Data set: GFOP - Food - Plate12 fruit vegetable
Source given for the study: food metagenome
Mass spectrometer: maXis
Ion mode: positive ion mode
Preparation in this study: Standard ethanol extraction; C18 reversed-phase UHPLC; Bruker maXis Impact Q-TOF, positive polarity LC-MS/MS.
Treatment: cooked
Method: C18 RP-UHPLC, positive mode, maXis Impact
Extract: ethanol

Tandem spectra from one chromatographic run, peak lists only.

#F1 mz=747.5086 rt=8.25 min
747.5062 57 / 745.4756 6 /
744.4789 10 / 623.5045 7 /
622.5027 21 / 621.4971 51 /
601.5143 8 / 600.5154 13 /
599.5175 20 / 575.5056 10 /
574.5014 45 / 573.4979 100 /
573.4265 5 / 531.4115 5 /
465.2443 11 / 335.2586 6 /
313.2839 8 / 261.2276 4 /
167.0079 5 / 149.0005 77 /
133.1001 4 / 95.0877 6

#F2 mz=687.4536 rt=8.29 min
687.4520 100 / 573.5123 5 /
333.1953 5 / 177.1166 6 /
133.0861 4

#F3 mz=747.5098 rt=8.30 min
747.5093 61 / 745.4758 5 /
744.4766 11 / 623.5062 8 /
622.5009 23 / 621.4973 52 /
601.5228 8 / 600.5217 20 /
599.5129 22 / 575.5086 7 /
574.5029 46 / 573.4993 100 /
531.4110 4 / 491.3829 7 /
465.2501 6 / 335.2671 5 /
313.2839 5 / 277.2243 4 /
261.2273 7 / 239.2420 7 /
184.0741 5 / 167.0104 6 /
149.0005 61 / 135.1181 5 /
121.1016 7

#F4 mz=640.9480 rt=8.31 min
639.3751 21 / 443.2955 18 /
421.2499 17 / 413.2946 17 /
377.2220 80 / 334.2073 17 /
333.1950 90 / 289.1643 30 /
202.1227 20 / 183.2125 24 /
177.1152 88 / 166.0942 19 /
158.0961 62 / 144.0749 23 /
133.0876 100 / 124.0815 31 /
102.0696 22 / 89.0615 52 /
85.1043 28

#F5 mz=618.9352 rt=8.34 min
558.0308 38 / 541.0194 10 /
540.0159 100 / 494.0161 4 /
478.0006 40 / 476.0022 24 /
455.9946 18 / 415.9818 12 /
413.9834 13 / 393.9764 21 /
377.2206 7 / 353.9662 4 /
351.9672 8 / 333.1966 5 /
331.9612 8 / 329.9623 4 /
289.9509 5 / 289.1664 6 /
269.9427 4 / 177.1163 7 /
133.0867 11

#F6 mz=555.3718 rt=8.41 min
555.3715 100 / 553.3487 1 /
552.8636 3 / 552.3595 4 /
457.3286 1 / 443.3067 1 /
421.2489 2 / 419.2314 1 /
413.2997 1 / 399.2765 1 /
385.2610 1 / 378.2228 1 /
377.2222 4 / 375.2065 1 /
334.1960 1 / 333.1952 7 /
289.1673 3 / 221.1376 1 /
205.1484 1 / 202.1224 1 /
199.0999 1 / 177.1160 2 /
158.0939 2 / 151.1001 1 /
144.0810 1 / 133.0877 4 /
124.0847 1 / 89.0631 2

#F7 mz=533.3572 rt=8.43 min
533.3563 100 / 531.3573 2 /
530.8467 3 / 530.3524 5 /
463.2596 1 / 443.3039 1 /
421.2453 1 / 419.2335 2 /
413.2934 1 / 399.2780 1 /
385.2618 1 / 378.2276 1 /
377.2209 4 / 375.2036 2 /
334.1957 1 / 333.1933 6 /
289.1664 3 / 195.1253 1 /
180.1088 1 / 177.1150 3 /
166.0894 1 / 158.0950 2 /
151.0986 1 / 144.0796 1 /
133.0884 4 / 117.0920 1 /
89.0610 2 / 85.1025 1

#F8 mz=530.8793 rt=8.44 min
463.2600 21 / 457.3219 13 /
429.2912 13 / 421.2474 22 /
419.2271 25 / 413.2891 14 /
399.2772 21 / 377.2213 89 /
375.2094 21 / 333.1934 100 /
331.1816 15 / 289.1688 49 /
221.1390 26 / 199.0969 13 /
195.1277 12 / 180.1093 17 /
177.1150 56 / 166.0897 12 /
158.0943 23 / 144.0794 50 /
133.0878 77 / 124.0831 20 /
102.0695 12 / 89.0613 52 /
87.0461 16 / 80.0586 14

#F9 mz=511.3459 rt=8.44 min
511.3437 100 / 509.3340 2 /
508.8348 3 / 508.3323 5 /
463.2621 1 / 457.3168 1 /
429.2883 1 / 421.2488 2 /
419.2283 1 / 413.2924 1 /
399.2745 1 / 385.2673 1 /
378.2224 1 / 377.2206 5 /
375.2013 2 / 334.1982 1 /
333.1935 7 / 331.1848 1 /
290.1697 1 / 289.1679 3 /
221.1399 1 / 177.1155 3 /
166.0937 1 / 158.0935 1 /
151.0969 1 / 144.0801 1 /
133.0884 5 / 124.0816 1 /
102.0700 1 / 89.0611 3 /
85.1027 1

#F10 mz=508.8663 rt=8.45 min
463.2551 14 / 457.3248 13 /
443.3093 13 / 421.2442 21 /
419.2320 17 / 413.2919 18 /
399.2803 23 / 377.2204 59 /
375.2046 20 / 334.1988 17 /
333.1945 100 / 290.1676 10 /
289.1665 54 / 183.2125 11 /
177.1145 43 / 158.0934 27 /
151.0999 9 / 144.0793 16 /
134.0930 10 / 133.0880 81 /
131.0717 10 / 124.0833 13 /
117.0924 19 / 102.0708 13 /
89.0615 41

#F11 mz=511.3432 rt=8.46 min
511.3425 100 / 509.3342 2 /
508.8348 3 / 508.3317 5 /
507.2832 1 / 463.2637 1 /
443.3058 1 / 429.2877 1 /
421.2461 1 / 419.2318 2 /
413.2961 1 / 399.2773 1 /
378.2168 1 / 377.2188 5 /
375.2000 2 / 371.2535 1 /
334.1973 1 / 333.1945 7 /
331.1768 1 / 290.1673 1 /
289.1668 4 / 180.1070 1 /
177.1158 3 / 158.0948 1 /
151.0986 1 / 144.0808 1 /
133.0888 6 / 117.0940 1 /
89.0623 2

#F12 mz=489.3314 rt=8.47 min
489.3300 100 / 487.3255 2 /
486.8227 4 / 486.3186 6 /
481.2763 1 / 463.2599 1 /
422.2485 1 / 421.2450 2 /
419.2293 1 / 413.2877 1 /
399.2757 2 / 385.2621 1 /
378.2238 1 / 377.2195 7 /
375.2048 1 / 333.1949 11 /
331.1808 2 / 289.1675 5 /
287.1513 1 / 188.1066 1 /
180.1077 1 / 177.1159 2 /
166.0938 1 / 158.0945 1 /
151.1017 1 / 144.0772 1 /
133.0875 9 / 102.0713 1 /
89.0604 3
